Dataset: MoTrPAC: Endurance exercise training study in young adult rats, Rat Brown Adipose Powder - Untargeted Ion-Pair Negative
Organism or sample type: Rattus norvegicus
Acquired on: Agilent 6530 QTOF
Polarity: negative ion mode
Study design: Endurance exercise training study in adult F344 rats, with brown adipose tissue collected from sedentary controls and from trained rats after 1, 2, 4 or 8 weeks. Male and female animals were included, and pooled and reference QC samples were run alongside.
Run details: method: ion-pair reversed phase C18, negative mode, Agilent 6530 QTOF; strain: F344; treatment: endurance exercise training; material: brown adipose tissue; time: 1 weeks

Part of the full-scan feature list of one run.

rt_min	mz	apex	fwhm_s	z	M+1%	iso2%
6.55	264.906	2.1e3	12	-	-	-
6.55	450.977	2.0e3	11	-	-	-
6.57	289.033	9.0e3	6	-	-	-
6.57	316.981	8.4e3	14	-	-	-
6.57	571.045	4.6e3	6	-	-	-
6.57	236.948	3.3e3	16	-	-	-
6.57	771.051	2.4e3	8	-	-	-
6.57	230.966	2.4e3	9	-	-	-
6.57	384.999	2.3e3	8	-	-	-
6.57	600.989	2.3e3	13	-	-	-
6.57	690.998	2.2e3	6	-	-	-
6.57	853.053	2.0e3	4	-	-	-
6.59	831.072	4.8e3	6	-	-	-
6.59	476.957	4.5e3	13	-	-	-
6.59	574.972	4.3e3	13	-	-	-
6.59	579.072	3.5e3	7	-	-	-
6.59	669.014	3.2e3	9	-	-	-
6.59	393.018	3.2e3	11	-	-	-
6.59	653.047	3.2e3	10	-	-	-
6.59	194.939	3.2e3	10	-	-	-
6.59	314.943	2.6e3	10	-	-	-
6.59	667.008	2.4e3	8	-	-	-
6.59	774.939	2.3e3	12	-	-	-
6.59	569.034	2.3e3	6	-	-	-
6.59	675.029	2.3e3	11	-	-	-
6.59	250.994	2.3e3	8	-	-	-
6.59	891.012	2.2e3	8	-	-	-
6.59	272.975	2.2e3	17	-	-	-
6.59	555.084	2.2e3	4	-	-	-
6.59	1113.077	2.1e3	6	-	-	-
6.59	138.980	2.0e3	18	-	-	-
6.59	316.938	2.0e3	7	-	-	-
6.59	694.934	2.0e3	14	-	-	-
6.60	557.003	8.9e3	9	-	-	-
6.60	817.031	8.7e3	6	1	29	-
6.60	1105.056	7.8e3	7	1	33	20
6.60	190.973	7.4e3	7	-	-	-
6.60	779.079	7.1e3	7	-	-	-
6.60	1089.094	5.7e3	6	-	-	-
6.60	1067.110	5.7e3	6	-	-	-
6.60	829.066	5.4e3	6	-	-	-
6.60	1099.040	5.0e3	7	1	35	-
6.60	936.988	4.9e3	8	1	48	-
6.60	578.982	4.5e3	7	-	-	-
6.60	524.068	4.5e3	6	-	-	-
6.60	915.004	4.2e3	6	-	-	-
6.60	1181.046	4.1e3	7	1	32	-
6.60	1077.058	4.1e3	6	-	-	-
6.60	1040.980	3.9e3	9	-	-	-
6.60	899.028	3.9e3	6	-	-	-
6.60	645.025	3.8e3	9	-	-	-
6.60	927.038	3.4e3	7	-	-	-
6.60	400.968	3.2e3	15	-	-	-
6.60	1197.016	3.2e3	6	-	-	-
6.60	531.094	3.1e3	4	-	-	-
6.60	364.968	3.1e3	8	-	-	-
6.60	676.959	3.0e3	12	-	-	-
6.60	1091.096	2.7e3	4	-	-	-
6.60	576.971	2.6e3	11	-	-	-
6.60	1117.014	2.6e3	5	-	-	-
6.60	1018.997	2.5e3	4	-	-	-
6.60	356.951	2.5e3	8	-	-	-
6.60	342.028	2.4e3	13	-	-	-
6.60	949.024	2.3e3	4	-	-	-
6.60	1121.026	2.3e3	6	-	-	-
6.60	964.990	2.3e3	6	-	-	-
6.62	943.004	8.3e3	8	1	28	22
6.62	200.955	7.1e3	9	-	-	-
6.62	654.977	5.7e3	8	-	-	-
6.62	839.013	5.6e3	7	-	-	-
6.62	758.970	5.2e3	9	-	-	-
6.62	845.030	4.9e3	7	-	-	-
6.62	501.060	4.9e3	5	-	-	-
6.62	767.105	4.7e3	6	-	-	-
6.62	761.088	4.6e3	6	-	-	-
6.62	543.095	4.5e3	6	-	-	-
6.62	598.993	4.2e3	9	-	-	-
6.62	881.033	4.0e3	5	1	40	-
6.62	783.071	3.4e3	6	-	-	-
6.62	958.971	3.2e3	9	-	-	-
6.62	374.962	3.2e3	12	-	-	-
6.62	1111.075	2.6e3	6	-	-	-
6.62	262.994	2.6e3	7	-	-	-
6.62	1034.971	2.4e3	8	-	-	-
6.62	315.096	2.3e3	4	-	-	-
6.62	929.001	2.2e3	6	-	-	-
6.62	954.965	2.2e3	8	-	-	-
6.62	283.067	2.2e3	5	-	-	-
6.62	478.907	2.0e3	11	-	-	-
6.64	285.086	6.8e3	6	-	-	-
6.64	363.010	4.6e3	11	-	-	-
6.64	605.050	4.3e3	4	-	-	-
6.64	780.952	4.2e3	8	-	-	-
6.64	498.939	3.4e3	12	-	-	-
6.64	379.042	3.3e3	7	-	-	-
6.64	509.083	3.3e3	5	-	-	-
6.64	583.062	3.0e3	6	-	-	-
6.64	196.895	2.9e3	13	-	-	-
6.64	507.074	2.7e3	5	-	-	-
6.64	640.958	2.5e3	8	-	-	-
6.64	394.952	2.5e3	8	-	-	-
6.64	789.086	2.4e3	4	-	-	-
6.64	301.054	2.4e3	6	-	-	-
6.64	475.021	2.1e3	10	-	-	-
6.64	1056.947	2.1e3	10	-	-	-
6.64	769.103	2.0e3	4	-	-	-
6.65	361.072	7.8e3	7	-	-	-
6.65	443.075	4.8e3	7	-	-	-
6.65	363.066	2.9e3	6	-	-	-
6.65	429.155	2.8e3	4	-	-	-
6.65	682.976	2.7e3	7	-	-	-
6.65	287.081	2.6e3	6	-	-	-
6.65	399.025	2.6e3	5	-	-	-
6.65	445.066	2.4e3	5	-	-	-
6.65	1037.933	2.4e3	35	-	-	-
6.65	527.011	2.1e3	12	-	-	-
6.65	367.088	2.1e3	5	-	-	-
6.67	438.994	7.9e3	12	-	-	-
6.67	299.006	6.5e3	14	-	-	-
6.67	276.941	5.0e3	12	-	-	-
6.67	445.011	4.8e3	10	-	-	-
6.67	398.980	4.3e3	6	-	-	-
6.67	141.017	4.2e3	15	-	-	-
6.67	520.997	3.5e3	4	-	-	-
6.67	561.077	2.7e3	7	-	-	-
6.67	460.981	2.7e3	13	-	-	-
6.67	461.045	2.6e3	9	-	-	-
6.67	454.968	2.5e3	10	-	-	-
6.67	392.966	2.4e3	19	-	-	-
6.67	305.023	2.2e3	15	-	-	-
6.69	423.027	6.8e3	6	-	-	-
6.69	385.051	5.1e3	7	-	-	-
6.69	417.013	4.9e3	8	-	-	-
6.69	565.032	2.2e3	5	-	-	-
6.70	550.994	9.7e3	5	-	-	-
6.70	735.030	6.8e3	5	-	-	-
6.70	475.001	6.1e3	3	-	-	-
6.70	995.059	5.4e3	5	-	-	-
6.70	290.966	4.3e3	11	-	-	-
6.70	1026.993	3.7e3	4	-	-	-
6.70	283.020	3.4e3	12	-	-	-
6.70	929.023	3.3e3	8	-	-	-
6.70	566.960	3.1e3	10	-	-	-
6.70	729.017	3.0e3	6	-	-	-
6.70	923.008	2.8e3	9	-	-	-
6.70	938.985	2.7e3	15	-	-	-
6.72	907.043	8.8e3	5	-	-	-
6.72	647.015	8.1e3	9	-	-	-
6.72	268.978	7.8e3	11	-	-	-
6.72	641.000	5.4e3	6	-	-	-
6.72	973.079	4.7e3	6	-	-	-
6.72	1101.038	4.0e3	5	-	-	-
6.72	1167.073	4.0e3	4	-	-	-
6.72	841.008	3.4e3	9	-	-	-
6.72	486.955	3.3e3	7	-	-	-
6.72	253.049	3.3e3	6	-	-	-
6.72	437.057	3.2e3	7	-	-	-
6.72	335.013	3.0e3	6	-	-	-
6.72	478.946	2.7e3	14	-	-	-
6.72	1104.983	2.5e3	7	1	77	-
6.72	932.974	2.3e3	4	-	-	-
6.72	1028.989	2.2e3	9	-	-	-
6.72	1183.030	2.1e3	10	-	-	-
6.72	658.971	2.1e3	8	-	-	-
6.72	408.968	2.1e3	9	-	-	-
6.74	1079.058	9.0e3	6	1	27	-
6.74	1007.009	6.9e3	6	1	23	-
6.74	328.996	6.2e3	10	-	-	-
6.74	813.013	4.9e3	5	-	-	-
6.74	917.001	4.7e3	6	1	22	-
6.74	834.995	4.6e3	9	1	31	-
6.74	1013.023	4.6e3	7	1	32	-
6.74	1110.993	4.3e3	6	1	34	-
6.74	1073.041	4.2e3	5	-	-	-
6.74	529.007	3.7e3	7	-	-	-
6.74	1095.025	3.6e3	5	1	42	-
6.74	367.006	3.0e3	7	-	-	-
6.74	723.008	2.8e3	6	-	-	-
6.74	603.051	2.6e3	4	-	-	-
6.74	764.950	2.6e3	7	-	-	-
6.74	458.963	2.4e3	5	-	-	-
6.75	1185.037	7.8e3	6	1	26	17
6.75	985.025	7.8e3	6	1	27	-
6.75	742.968	7.4e3	5	-	-	-
6.75	1075.038	5.2e3	5	1	25	-
6.75	250.974	5.2e3	5	-	-	-
6.75	828.989	5.0e3	6	1	22	-
6.75	400.937	4.9e3	8	-	-	-
6.75	914.983	4.6e3	5	-	-	-
6.75	470.901	4.5e3	4	-	-	-
6.75	1163.054	4.4e3	5	-	-	-
6.75	1194.995	3.7e3	5	1	39	82
6.75	288.943	3.6e3	9	-	-	-
6.75	560.080	3.0e3	5	-	-	-
6.75	1157.035	2.9e3	5	1	41	-
6.75	467.903	2.5e3	5	-	-	-
6.75	1083.991	2.5e3	4	-	-	-
6.75	994.984	2.3e3	5	-	-	-
6.75	1001.001	2.2e3	5	-	-	-
6.75	469.901	2.1e3	5	-	-	-
6.77	398.941	9.4e3	8	-	-	-
6.77	1097.020	8.3e3	6	-	-	-
6.77	918.993	8.3e3	6	1	19	-
6.77	634.992	8.0e3	7	-	-	-
6.77	286.948	7.5e3	9	-	-	-
6.77	1069.020	7.1e3	4	-	-	-
6.77	1112.989	6.2e3	7	1	33	-
6.77	1016.969	3.7e3	8	1	38	-
6.77	464.922	3.7e3	8	-	-	-
6.77	1108.979	3.7e3	5	1	39	-
6.77	822.971	3.5e3	6	-	-	-
6.77	1022.986	3.5e3	5	1	35	88
6.77	380.975	3.3e3	6	-	-	-
6.77	844.956	3.1e3	8	1	29	-
6.77	936.966	2.9e3	5	-	-	-
6.77	178.885	2.8e3	19	-	-	-
6.77	1130.960	2.8e3	6	-	-	-
6.77	570.281	2.7e3	7	-	-	-
6.77	768.962	2.5e3	8	-	-	-
6.77	1188.984	2.2e3	4	-	-	-
6.77	447.007	2.0e3	9	-	-	-
6.77	666.058	1.9e3	4	-	-	-
6.79	253.010	9.2e3	12	1	12	-
6.79	746.979	8.1e3	8	1	21	-
6.79	925.007	6.3e3	6	1	30	-
6.79	574.964	5.2e3	10	1	23	-
6.79	656.974	4.5e3	12	-	-	-
6.79	940.975	3.9e3	8	1	30	-
6.79	592.937	3.9e3	7	-	-	-
6.79	420.923	3.7e3	10	-	-	-
6.79	650.959	3.4e3	8	-	-	-
6.79	1038.950	2.8e3	10	-	-	-
6.79	1134.971	2.5e3	7	-	-	-
6.79	850.970	2.5e3	9	-	-	-
6.79	1119.001	2.3e3	6	-	-	-
6.79	308.929	2.1e3	8	-	-	-
6.79	226.927	2.1e3	7	-	-	-
6.80	502.989	5.4e3	5	-	-	-
6.80	274.992	4.7e3	21	-	-	-
6.80	752.994	4.1e3	9	-	-	-
6.80	672.942	2.5e3	12	-	-	-
6.82	350.978	9.1e3	24	-	-	-
6.82	373.023	6.9e3	9	-	-	-
6.82	506.998	5.2e3	6	-	-	-
6.82	435.021	5.1e3	5	-	-	-
6.82	332.970	4.7e3	4	-	-	-
6.82	352.957	3.9e3	6	-	-	-
6.82	524.972	3.6e3	5	-	-	-
6.82	580.980	3.5e3	6	-	-	-
6.82	313.004	3.4e3	5	-	-	-
6.82	513.017	3.3e3	6	-	-	-
6.82	482.102	2.7e3	8	-	-	-
6.82	422.959	2.1e3	8	-	-	-
6.82	946.989	2.1e3	10	-	-	-
6.82	504.987	2.0e3	4	-	-	-
6.84	229.070	8.8e3	4	-	-	-
6.84	379.039	7.8e3	6	-	-	-
6.84	261.029	7.6e3	6	-	-	-
6.84	395.005	7.2e3	6	-	-	-
6.84	439.029	6.9e3	4	-	-	-
6.84	457.002	5.6e3	4	-	-	-
6.84	543.078	5.5e3	4	-	-	-
6.84	305.056	5.4e3	5	-	-	-
6.84	263.008	5.2e3	5	-	-	-
6.84	185.043	5.0e3	5	-	-	-
6.84	385.051	4.7e3	6	-	-	-
6.84	367.054	4.6e3	4	-	-	-
6.84	218.981	4.6e3	7	-	-	-
6.84	445.048	4.3e3	6	-	-	-
6.84	477.010	4.1e3	6	-	-	-
6.84	416.995	3.9e3	5	-	-	-
6.84	401.022	3.9e3	7	-	-	-
6.84	499.050	3.5e3	4	-	-	-
6.84	319.017	3.2e3	5	-	-	-
6.84	311.072	2.3e3	4	-	-	-
6.84	220.978	2.2e3	5	-	-	-
6.84	265.003	2.1e3	5	-	-	-
6.85	387.058	4.5e3	5	-	-	-
6.85	425.030	2.9e3	6	-	-	-
6.85	382.988	2.7e3	4	-	-	-
6.85	335.012	2.5e3	11	-	-	-
6.87	672.085	6.5e3	5	1	53	-
6.87	448.070	4.4e3	5	-	-	-
6.87	189.041	4.0e3	6	-	-	-
6.87	454.088	3.7e3	5	-	-	-
6.87	432.980	3.7e3	23	-	-	-
6.87	160.843	3.4e3	4	-	-	-
6.87	760.100	2.6e3	5	-	-	-
6.87	1001.921	2.4e3	5	-	-	-
6.87	694.066	2.1e3	5	-	-	-
6.87	318.077	2.1e3	4	-	-	-
6.87	530.074	2.1e3	5	-	-	-
6.87	688.050	2.1e3	6	-	-	-
6.89	132.924	9.8e3	6	-	-	-
6.89	566.107	9.2e3	7	1	21	-
6.89	178.844	7.6e3	6	-	-	-
6.89	386.005	7.5e3	5	-	-	-
6.89	522.054	7.4e3	6	-	-	-
6.89	180.842	7.4e3	6	-	-	-
6.89	272.089	7.0e3	6	-	-	-
6.89	516.039	5.5e3	7	-	-	-
6.89	588.088	4.8e3	6	-	-	-
6.89	346.057	4.8e3	5	-	-	-
6.89	598.046	4.1e3	6	-	-	-
6.89	407.993	4.0e3	4	-	-	-
6.89	807.155	3.8e3	4	-	-	-
6.89	999.920	3.3e3	6	-	-	-
6.89	344.055	3.0e3	4	-	-	-
6.89	99.926	2.6e3	21	-	-	-
6.89	476.074	2.5e3	5	-	-	-
6.89	845.103	2.1e3	5	-	-	-
6.89	163.897	2.0e3	5	-	-	-
6.90	350.040	6.5e3	6	-	-	-
6.90	607.133	6.5e3	5	-	-	-
6.90	410.061	6.3e3	6	1	23	-
6.90	613.160	5.9e3	5	-	-	-
6.90	325.991	5.3e3	6	-	-	-
6.90	651.106	4.9e3	5	-	-	-
6.90	115.921	4.9e3	7	-	-	-
6.90	657.125	3.9e3	5	-	-	-
6.90	361.997	3.4e3	6	-	-	-
6.90	629.114	3.2e3	5	-	-	-
6.90	508.029	3.1e3	7	-	-	-
6.90	409.985	2.6e3	4	-	-	-
6.90	620.028	2.6e3	6	-	-	-
6.90	326.991	2.4e3	6	-	-	-
6.90	442.001	2.1e3	7	-	-	-
6.90	383.983	2.0e3	18	-	-	-
6.90	867.087	1.9e3	5	-	-	-
6.92	486.047	5.8e3	7	1	24	-
6.92	495.083	4.7e3	5	-	-	-
6.92	100.934	3.8e3	8	-	-	-
6.92	391.054	3.7e3	6	-	-	-
6.92	360.014	3.7e3	5	-	-	-
6.92	448.020	3.5e3	8	-	-	-
6.92	730.113	3.4e3	5	-	-	-
6.92	382.051	3.4e3	11	-	-	-
6.92	236.970	2.9e3	10	-	-	-
6.92	413.036	2.2e3	6	-	-	-
6.92	338.031	1.9e3	4	-	-	-
6.94	191.020	3.6e3	5	-	-	-
6.94	695.090	3.2e3	5	-	-	-
6.94	265.943	2.4e3	7	-	-	-
6.94	248.021	2.3e3	7	-	-	-
6.94	250.996	2.0e3	9	-	-	-
6.94	462.030	2.0e3	6	-	-	-
6.95	255.984	2.3e3	13	-	-	-
6.97	288.120	8.0e3	5	-	-	-
6.97	423.027	6.7e3	9	1	21	-
6.97	560.019	2.2e3	7	-	-	-
6.99	290.960	5.0e3	8	-	-	-
6.99	372.961	4.5e3	11	-	-	-
6.99	304.982	3.0e3	7	-	-	-
6.99	310.102	2.6e3	7	-	-	-
6.99	402.959	2.1e3	4	-	-	-
6.99	424.939	2.0e3	9	-	-	-
7.00	110.986	4.1e3	7	-	-	-
7.00	296.974	3.7e3	9	-	-	-
7.00	454.962	3.3e3	8	-	-	-
7.00	536.961	2.4e3	10	-	-	-
7.00	446.097	2.1e3	5	-	-	-
7.02	378.978	2.8e3	10	-	-	-
7.02	390.932	2.3e3	21	-	-	-
7.02	394.959	2.0e3	7	-	-	-
7.05	398.982	6.4e3	15	-	-	-
7.05	358.947	5.1e3	16	-	-	-
7.05	478.098	4.1e3	5	-	-	-
7.05	229.012	3.2e3	11	-	-	-
7.05	176.988	2.6e3	10	-	-	-
7.05	117.929	2.3e3	21	-	-	-
7.05	134.895	2.1e3	13	-	-	-
7.05	408.982	2.0e3	15	-	-	-
7.07	61.989	8.8e3	19	-	-	-
7.07	316.979	5.8e3	16	-	-	-
7.07	480.985	4.9e3	15	1	32	-
7.07	516.958	3.5e3	16	-	-	-
7.07	456.995	3.1e3	10	-	-	-
7.07	438.993	2.7e3	16	-	-	-
7.07	514.982	2.4e3	21	-	-	-
7.07	556.971	2.2e3	7	-	-	-
7.07	520.984	2.1e3	8	-	-	-
7.07	242.966	2.0e3	13	-	-	-
7.07	311.015	1.9e3	9	-	-	-
7.09	505.001	6.4e3	10	1	26	-
7.09	223.020	3.1e3	8	-	-	-
7.09	334.978	2.3e3	13	-	-	-
7.10	340.996	7.0e3	15	-	-	-
7.10	498.984	5.7e3	14	1	28	-
7.10	282.958	4.3e3	9	-	-	-
7.10	416.982	3.8e3	15	-	-	-
7.10	434.951	3.6e3	13	1	38	-
7.10	587.004	3.2e3	9	-	-	-
7.10	522.966	3.1e3	11	-	-	-
7.10	347.012	2.9e3	11	-	-	-
7.10	143.992	2.8e3	13	-	-	-
7.10	318.974	2.3e3	18	-	-	-
7.10	425.973	2.3e3	7	-	-	-
7.10	540.968	2.2e3	12	-	-	-
7.10	364.960	2.1e3	9	-	-	-
7.12	463.012	6.1e3	11	-	-	-
